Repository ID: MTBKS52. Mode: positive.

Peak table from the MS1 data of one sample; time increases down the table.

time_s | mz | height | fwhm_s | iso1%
774 | 335.262 | 5.7e1 | 5 | -
774 | 385.298 | 4.2e1 | 8 | -
774 | 140.998 | 3.6e1 | 14 | -
774 | 363.317 | 3.8e1 | 8 | -
774 | 471.254 | 3.6e1 | 6 | -
775 | 340.363 | 2.7e1 | 9 | -
776 | 563.201 | 2.9e1 | 5 | -
777 | 424.371 | 2.3e1 | 7 | -
777 | 137.969 | 1.9e1 | 4 | -
777 | 531.270 | 5.6e1 | 8 | -
777 | 580.334 | 4.2e1 | 8 | -
777 | 468.399 | 2.4e1 | 4 | -
778 | 546.328 | 9.0e1 | 6 | -
778 | 184.990 | 5.0e1 | 5 | -
778 | 546.333 | 8.0e1 | 5 | -
778 | 491.284 | 7.9e1 | 7 | 31
778 | 473.280 | 7.6e1 | 5 | -
779 | 473.273 | 6.7e1 | 8 | -
779 | 473.160 | 2.7e1 | 5 | -
779 | 567.211 | 2.2e1 | 6 | -
779 | 474.269 | 2.0e1 | 5 | -
779 | 891.564 | 6.6e1 | 4 | -
779 | 719.369 | 5.0e1 | 4 | -
780 | 896.516 | 8.2e1 | 11 | -
780 | 875.529 | 5.0e1 | 4 | -
780 | 927.458 | 3.1e1 | 4 | -
780 | 545.384 | 3.0e1 | 3 | -
780 | 335.266 | 7.2e1 | 20 | -
780 | 550.422 | 7.1e1 | 4 | -
780 | 466.722 | 4.9e1 | 5 | -
780 | 812.465 | 4.4e1 | 9 | 47
780 | 110.018 | 3.7e1 | 12 | -
780 | 273.089 | 2.8e1 | 7 | -
780 | 720.877 | 2.2e1 | 4 | -
781 | 465.724 | 8.3e1 | 5 | -
781 | 693.466 | 7.0e1 | 13 | -
781 | 622.380 | 4.5e1 | 6 | -
781 | 303.694 | 3.1e1 | 5 | -
782 | 588.367 | 6.0e1 | 7 | -
782 | 589.378 | 2.4e1 | 3 | -
782 | 897.520 | 3.9e1 | 11 | -
782 | 243.890 | 2.7e1 | 5 | -
783 | 143.964 | 4.1e1 | 8 | -
783 | 273.083 | 2.3e1 | 6 | -
783 | 184.988 | 5.2e1 | 13 | -
783 | 588.379 | 3.7e1 | 3 | -
784 | 901.502 | 4.8e1 | 6 | 119
784 | 694.471 | 3.2e1 | 6 | -
784 | 1029.389 | 1.9e1 | 7 | -
784 | 223.992 | 1.8e1 | 12 | -
784 | 667.421 | 1.8e1 | 8 | -
784 | 271.196 | 4.7e1 | 7 | -
784 | 927.450 | 3.8e1 | 10 | -
784 | 902.982 | 3.4e1 | 3 | -
784 | 929.446 | 3.3e1 | 5 | -
784 | 634.439 | 1.9e1 | 7 | -
784 | 570.445 | 1.8e1 | 6 | -
785 | 466.731 | 5.4e1 | 6 | 54
785 | 340.366 | 4.3e1 | 5 | -
785 | 713.478 | 3.9e1 | 6 | -
785 | 364.344 | 2.2e1 | 3 | -
785 | 545.393 | 4.5e1 | 13 | -
785 | 141.986 | 3.8e1 | 8 | -
785 | 158.967 | 3.2e1 | 6 | -
785 | 110.018 | 3.0e1 | 13 | -
785 | 855.523 | 2.7e1 | 7 | -
785 | 975.467 | 2.4e1 | 7 | -
785 | 789.421 | 1.7e1 | 3 | -
786 | 903.481 | 2.2e1 | 3 | -
786 | 595.310 | 7.6e1 | 5 | -
786 | 464.226 | 5.4e1 | 12 | 58
786 | 813.459 | 2.0e1 | 5 | -
787 | 595.301 | 7.9e1 | 6 | -
787 | 929.456 | 2.5e1 | 5 | -
787 | 145.958 | 2.1e1 | 11 | -
787 | 243.893 | 2.6e1 | 5 | -
787 | 976.455 | 1.9e1 | 4 | -
788 | 596.311 | 2.9e1 | 4 | -
788 | 875.541 | 2.7e1 | 3 | -
788 | 101.071 | 1.9e1 | 5 | -
789 | 353.272 | 8.6e1 | 6 | -
789 | 115.967 | 3.7e1 | 22 | -
789 | 335.157 | 3.0e1 | 3 | -
789 | 464.731 | 1.9e1 | 2 | -
789 | 466.720 | 3.5e1 | 3 | -
790 | 186.980 | 3.5e1 | 5 | -
791 | 241.886 | 2.2e1 | 5 | -
792 | 143.961 | 5.4e1 | 12 | -
792 | 113.969 | 2.5e1 | 9 | -
793 | 263.243 | 6.1e1 | 7 | -
793 | 493.176 | 3.9e1 | 8 | -
793 | 869.506 | 3.6e1 | 5 | -
794 | 340.360 | 4.7e1 | 5 | -
794 | 457.236 | 4.6e1 | 7 | -
794 | 158.966 | 3.5e1 | 19 | -
795 | 435.260 | 8.1e1 | 10 | 23
795 | 457.244 | 4.3e1 | 8 | -
795 | 489.183 | 2.5e1 | 7 | -
795 | 870.513 | 2.2e1 | 5 | -
795 | 491.177 | 7.2e1 | 11 | -
796 | 140.994 | 3.1e1 | 3 | -
796 | 145.962 | 2.0e1 | 3 | -
797 | 113.017 | 3.5e1 | 30 | -
798 | 526.438 | 2.8e1 | 10 | -
798 | 243.888 | 3.1e1 | 4 | -
799 | 101.072 | 2.7e1 | 13 | -
799 | 145.956 | 2.1e1 | 2 | -
800 | 184.989 | 5.8e1 | 6 | -
800 | 113.965 | 3.4e1 | 11 | -
800 | 142.990 | 1.8e1 | 7 | -
800 | 340.366 | 3.6e1 | 10 | -
803 | 261.229 | 3.3e1 | 4 | -
803 | 165.991 | 2.3e1 | 5 | -
804 | 110.019 | 2.5e1 | 18 | -
804 | 418.246 | 2.0e1 | 3 | -
804 | 143.961 | 5.3e1 | 7 | -
805 | 182.969 | 3.4e1 | 22 | -
805 | 336.325 | 4.1e1 | 6 | -
805 | 482.407 | 2.2e1 | 4 | -
806 | 113.018 | 3.2e1 | 16 | -
806 | 128.951 | 1.9e1 | 4 | -
806 | 243.888 | 3.8e1 | 14 | -
806 | 241.895 | 2.6e1 | 4 | -
807 | 184.984 | 4.8e1 | 5 | -
807 | 113.965 | 2.6e1 | 6 | -
807 | 443.335 | 1.9e1 | 6 | -
807 | 165.987 | 1.7e1 | 11 | -
808 | 284.916 | 1.9e1 | 6 | -
808 | 139.988 | 6.9e1 | 4 | -
808 | 143.964 | 4.9e1 | 8 | -
810 | 435.256 | 2.2e1 | 5 | -
810 | 223.992 | 2.0e1 | 10 | -
811 | 531.279 | 1.9e1 | 4 | -
811 | 443.343 | 2.5e1 | 18 | -
812 | 143.963 | 3.7e1 | 4 | -
812 | 300.981 | 3.6e1 | 3 | -
812 | 336.333 | 3.8e1 | 4 | -
813 | 271.595 | 2.5e1 | 4 | -
813 | 529.395 | 6.7e1 | 6 | -
813 | 509.295 | 6.0e1 | 8 | -
813 | 537.195 | 5.9e1 | 4 | -
813 | 617.426 | 2.3e1 | 10 | -
814 | 888.540 | 5.0e1 | 7 | 49
814 | 991.578 | 3.9e1 | 4 | 51
814 | 639.131 | 3.7e1 | 4 | 49
814 | 101.075 | 1.8e1 | 4 | -
814 | 113.969 | 1.7e1 | 5 | -
814 | 894.502 | 3.7e1 | 3 | -
814 | 600.422 | 2.0e1 | 3 | -
814 | 693.212 | 2.0e1 | 3 | -
815 | 269.093 | 2.8e1 | 8 | -
815 | 291.115 | 2.8e1 | 6 | -
815 | 474.280 | 2.5e1 | 9 | -
815 | 711.219 | 8.9e1 | 4 | -
815 | 537.202 | 7.4e1 | 3 | -
815 | 948.528 | 4.5e1 | 4 | -
815 | 270.600 | 4.4e1 | 8 | -
815 | 580.218 | 3.6e1 | 10 | -
815 | 780.331 | 3.3e1 | 7 | 79
815 | 1503.765 | 2.9e1 | 7 | 93
815 | 779.340 | 2.1e1 | 3 | -
815 | 565.202 | 2.0e1 | 4 | -
816 | 893.501 | 5.9e1 | 9 | -
816 | 538.196 | 4.5e1 | 9 | -
816 | 1019.475 | 4.2e1 | 7 | 53
816 | 1121.378 | 2.4e1 | 5 | -
816 | 269.098 | 1.9e1 | 9 | -
816 | 313.263 | 5.8e1 | 9 | -
816 | 578.201 | 5.7e1 | 11 | -
816 | 512.235 | 5.3e1 | 7 | 57
816 | 713.215 | 4.1e1 | 8 | -
816 | 782.310 | 1.9e1 | 5 | -
817 | 290.613 | 8.4e1 | 11 | -
817 | 987.539 | 6.2e1 | 7 | -
817 | 917.534 | 4.5e1 | 9 | -
817 | 633.420 | 3.3e1 | 6 | -
817 | 1505.767 | 2.4e1 | 4 | -
817 | 511.234 | 9.0e1 | 9 | 58
817 | 528.338 | 3.9e1 | 2 | -
817 | 712.223 | 2.5e1 | 9 | -
817 | 539.707 | 2.4e1 | 5 | -
818 | 537.194 | 6.6e1 | 6 | -
818 | 291.612 | 4.3e1 | 8 | -
818 | 639.126 | 3.4e1 | 9 | -
818 | 1018.465 | 1.8e1 | 4 | -
818 | 543.189 | 2.3e1 | 5 | -
818 | 641.119 | 1.7e1 | 4 | -
819 | 300.986 | 4.4e1 | 8 | -
819 | 467.282 | 2.4e1 | 5 | -
819 | 579.199 | 2.4e1 | 5 | -
819 | 1123.403 | 1.7e1 | 7 | -
819 | 158.962 | 1.7e1 | 5 | -
819 | 304.979 | 4.9e1 | 14 | -
820 | 270.603 | 3.6e1 | 5 | -
820 | 101.072 | 2.7e1 | 5 | -
820 | 449.259 | 2.1e1 | 4 | -
820 | 271.601 | 1.9e1 | 3 | -
820 | 337.285 | 8.3e1 | 3 | -
821 | 223.996 | 2.2e1 | 6 | -
821 | 113.017 | 3.0e1 | 9 | -
821 | 435.263 | 2.6e1 | 4 | -
822 | 277.221 | 6.2e1 | 4 | -
823 | 143.965 | 5.5e1 | 6 | -
823 | 578.215 | 3.1e1 | 5 | -
823 | 607.266 | 5.0e1 | 3 | -
823 | 834.616 | 1.8e1 | 5 | -
824 | 182.969 | 3.4e1 | 10 | -
824 | 600.446 | 2.3e1 | 4 | -
825 | 417.248 | 7.1e1 | 25 | 43
825 | 145.961 | 2.9e1 | 9 | -
825 | 140.999 | 3.8e1 | 12 | -
826 | 101.074 | 2.2e1 | 8 | -
826 | 284.920 | 2.0e1 | 5 | -
826 | 747.440 | 1.8e1 | 7 | -
826 | 377.322 | 1.7e1 | 4 | -
826 | 182.963 | 2.9e1 | 6 | -
827 | 115.967 | 3.5e1 | 11 | -
827 | 742.482 | 2.3e1 | 5 | -
827 | 263.243 | 3.1e1 | 9 | -
828 | 143.966 | 5.1e1 | 5 | -
828 | 563.408 | 3.0e1 | 6 | -
828 | 512.422 | 2.1e1 | 7 | -
828 | 617.430 | 2.0e1 | 4 | -
828 | 245.881 | 1.7e1 | 4 | -
829 | 110.021 | 2.4e1 | 13 | -
829 | 617.437 | 2.1e1 | 6 | -
829 | 468.405 | 2.2e1 | 5 | -
830 | 186.980 | 4.4e1 | 6 | -
830 | 429.320 | 3.5e1 | 4 | -
830 | 422.384 | 1.9e1 | 9 | -
830 | 100.012 | 1.9e1 | 8 | -
830 | 245.890 | 1.8e1 | 5 | -
831 | 139.990 | 7.8e1 | 98 | -
831 | 600.422 | 2.0e1 | 6 | -
832 | 145.956 | 2.6e1 | 3 | -
833 | 143.961 | 6.6e1 | 10 | -
833 | 429.333 | 2.9e1 | 4 | -
833 | 408.376 | 2.7e1 | 5 | -
833 | 363.321 | 1.8e1 | 6 | -
833 | 140.999 | 3.5e1 | 4 | -
835 | 241.890 | 2.4e1 | 4 | -
836 | 140.996 | 4.6e1 | 17 | -
836 | 110.019 | 2.5e1 | 8 | -
837 | 245.885 | 2.3e1 | 4 | -
837 | 101.074 | 1.9e1 | 6 | -
838 | 113.966 | 2.1e1 | 11 | -
839 | 158.967 | 1.8e1 | 4 | -
839 | 143.964 | 7.2e1 | 15 | -
840 | 599.419 | 7.5e1 | 6 | -
840 | 633.430 | 5.4e1 | 4 | 45
840 | 243.889 | 5.3e1 | 16 | -
840 | 550.409 | 2.6e1 | 3 | -
840 | 311.258 | 2.0e1 | 5 | -
840 | 284.919 | 1.8e1 | 4 | -
841 | 633.418 | 4.6e1 | 7 | 53
841 | 100.014 | 2.3e1 | 30 | -
843 | 145.959 | 2.8e1 | 6 | -
843 | 241.894 | 2.0e1 | 4 | -
844 | 115.968 | 2.8e1 | 10 | -
844 | 411.212 | 2.0e1 | 3 | -
844 | 110.019 | 1.9e1 | 6 | -
845 | 142.990 | 2.0e1 | 10 | -
846 | 284.922 | 2.0e1 | 5 | -
847 | 223.993 | 2.3e1 | 7 | -
847 | 452.405 | 2.7e1 | 5 | -
847 | 110.021 | 2.4e1 | 7 | -
847 | 374.303 | 1.9e1 | 5 | -
848 | 113.014 | 3.6e1 | 3 | -
848 | 101.074 | 2.9e1 | 13 | -
848 | 100.016 | 2.3e1 | 5 | -
848 | 746.572 | 2.2e1 | 13 | -
848 | 610.379 | 5.0e1 | 4 | 51
848 | 339.150 | 4.2e1 | 5 | -
849 | 333.161 | 7.0e1 | 4 | -
849 | 182.965 | 3.8e1 | 14 | -
849 | 123.118 | 2.3e1 | 4 | -
849 | 333.155 | 8.7e1 | 6 | -
849 | 109.104 | 2.8e1 | 5 | -
849 | 235.176 | 2.5e1 | 4 | -
849 | 115.964 | 2.1e1 | 6 | -
849 | 320.269 | 1.7e1 | 4 | -
850 | 184.988 | 3.9e1 | 4 | -
850 | 334.154 | 2.1e1 | 4 | -
851 | 702.531 | 1.8e1 | 5 | -
851 | 1048.635 | 4.6e1 | 3 | -
852 | 1045.621 | 9.0e1 | 3 | 74
852 | 731.492 | 5.2e1 | 4 | -
852 | 750.441 | 5.0e1 | 5 | -
852 | 272.090 | 3.4e1 | 4 | -
852 | 179.143 | 1.8e1 | 4 | -
852 | 737.478 | 1.7e1 | 4 | -
853 | 738.429 | 8.7e1 | 3 | -
853 | 798.544 | 4.3e1 | 3 | -
853 | 627.362 | 4.3e1 | 7 | -
853 | 737.938 | 3.8e1 | 4 | -
853 | 273.084 | 7.8e1 | 6 | -
853 | 812.542 | 5.7e1 | 5 | -
853 | 383.197 | 4.2e1 | 7 | -
853 | 650.409 | 3.7e1 | 5 | -
853 | 726.410 | 3.4e1 | 5 | -
853 | 727.401 | 3.0e1 | 4 | -
853 | 708.405 | 2.9e1 | 4 | -
853 | 833.319 | 2.7e1 | 3 | -
853 | 690.449 | 2.7e1 | 3 | -
854 | 667.397 | 7.3e1 | 6 | 43
854 | 1097.180 | 7.1e1 | 7 | -
854 | 505.367 | 5.4e1 | 4 | -
854 | 425.297 | 4.4e1 | 8 | -
854 | 1438.982 | 4.4e1 | 3 | -
854 | 691.415 | 3.3e1 | 3 | -
854 | 650.422 | 3.2e1 | 10 | -
854 | 569.332 | 2.7e1 | 3 | -
854 | 667.410 | 7.4e1 | 6 | -
854 | 465.340 | 4.9e1 | 5 | -
854 | 1097.664 | 4.3e1 | 5 | -
854 | 489.365 | 3.2e1 | 6 | -
854 | 754.528 | 3.1e1 | 5 | -
854 | 609.367 | 3.0e1 | 5 | -
854 | 803.350 | 2.4e1 | 3 | -
854 | 1452.914 | 2.1e1 | 4 | -
854 | 636.402 | 1.7e1 | 5 | -
855 | 1449.894 | 4.2e1 | 5 | 107
855 | 727.910 | 2.0e1 | 5 | -
855 | 113.966 | 1.7e1 | 19 | -
855 | 806.400 | 8.6e1 | 6 | 64
855 | 816.391 | 4.5e1 | 6 | 70
855 | 1439.990 | 3.9e1 | 5 | -
855 | 1093.674 | 3.1e1 | 7 | -
855 | 1577.807 | 3.0e1 | 7 | -
855 | 852.399 | 2.4e1 | 5 | -
856 | 1443.936 | 8.2e1 | 3 | 94
856 | 764.398 | 7.8e1 | 8 | -
856 | 1452.449 | 2.6e1 | 3 | -
856 | 765.398 | 8.4e1 | 8 | 48
856 | 1477.873 | 4.6e1 | 6 | 87
856 | 261.228 | 4.1e1 | 4 | -
856 | 514.395 | 3.6e1 | 3 | -
856 | 1421.947 | 3.5e1 | 7 | -
856 | 407.289 | 2.9e1 | 4 | -
856 | 1123.125 | 2.2e1 | 6 | -
857 | 831.311 | 5.0e1 | 7 | -
857 | 867.323 | 4.6e1 | 4 | -
857 | 245.229 | 4.4e1 | 7 | -
857 | 269.177 | 4.3e1 | 6 | -
857 | 631.415 | 3.3e1 | 4 | -
857 | 833.311 | 3.0e1 | 6 | -
857 | 754.507 | 2.6e1 | 4 | -
857 | 355.289 | 8.5e1 | 5 | -
857 | 335.155 | 6.4e1 | 5 | -
857 | 816.409 | 4.8e1 | 5 | -
857 | 181.125 | 3.7e1 | 5 | -
857 | 561.843 | 3.3e1 | 3 | -
858 | 673.425 | 7.6e1 | 4 | -
858 | 660.460 | 3.1e1 | 4 | -
858 | 563.400 | 3.0e1 | 3 | -
858 | 655.410 | 1.8e1 | 5 | -
858 | 598.408 | 6.3e1 | 6 | -
858 | 597.406 | 5.8e1 | 6 | -
858 | 167.109 | 4.9e1 | 6 | -
858 | 233.156 | 3.0e1 | 4 | -
858 | 632.422 | 2.4e1 | 7 | -
858 | 579.395 | 1.8e1 | 3 | -
859 | 573.401 | 7.4e1 | 7 | 57
859 | 383.265 | 7.3e1 | 8 | -
859 | 654.436 | 2.4e1 | 4 | -
860 | 317.218 | 5.5e1 | 7 | -
860 | 674.433 | 2.5e1 | 6 | -
860 | 181.130 | 2.2e1 | 4 | -
860 | 575.422 | 2.3e1 | 5 | -
861 | 145.960 | 2.9e1 | 3 | -
861 | 165.990 | 1.8e1 | 2 | -
861 | 443.340 | 2.3e1 | 4 | -
862 | 182.969 | 3.4e1 | 8 | -
862 | 337.288 | 2.5e1 | 4 | -
862 | 101.511 | 1.8e1 | 5 | -
863 | 112.519 | 3.9e1 | 19 | -
863 | 223.992 | 2.4e1 | 7 | -
864 | 165.995 | 2.3e1 | 6 | -
864 | 241.889 | 2.2e1 | 4 | -
864 | 422.390 | 2.2e1 | 3 | -
865 | 142.993 | 1.9e1 | 6 | -
866 | 141.960 | 3.0e1 | 10 | -
866 | 143.964 | 6.8e1 | 25 | -
866 | 243.890 | 5.9e1 | 18 | -
867 | 184.989 | 6.8e1 | 19 | -
868 | 184.986 | 6.6e1 | 9 | -
869 | 245.885 | 3.1e1 | 14 | -
869 | 352.327 | 3.0e1 | 5 | -
869 | 367.199 | 5.2e1 | 4 | -
869 | 140.999 | 3.9e1 | 14 | -
870 | 615.424 | 3.2e1 | 8 | -
870 | 186.982 | 3.2e1 | 11 | -
870 | 542.199 | 2.3e1 | 3 | -
870 | 494.475 | 1.8e1 | 3 | -
870 | 142.997 | 1.7e1 | 4 | -
872 | 433.233 | 2.9e1 | 3 | -
872 | 578.571 | 2.3e1 | 3 | -
872 | 680.498 | 4.7e1 | 3 | -
872 | 331.291 | 1.9e1 | 8 | -
873 | 338.351 | 2.4e1 | 3 | -
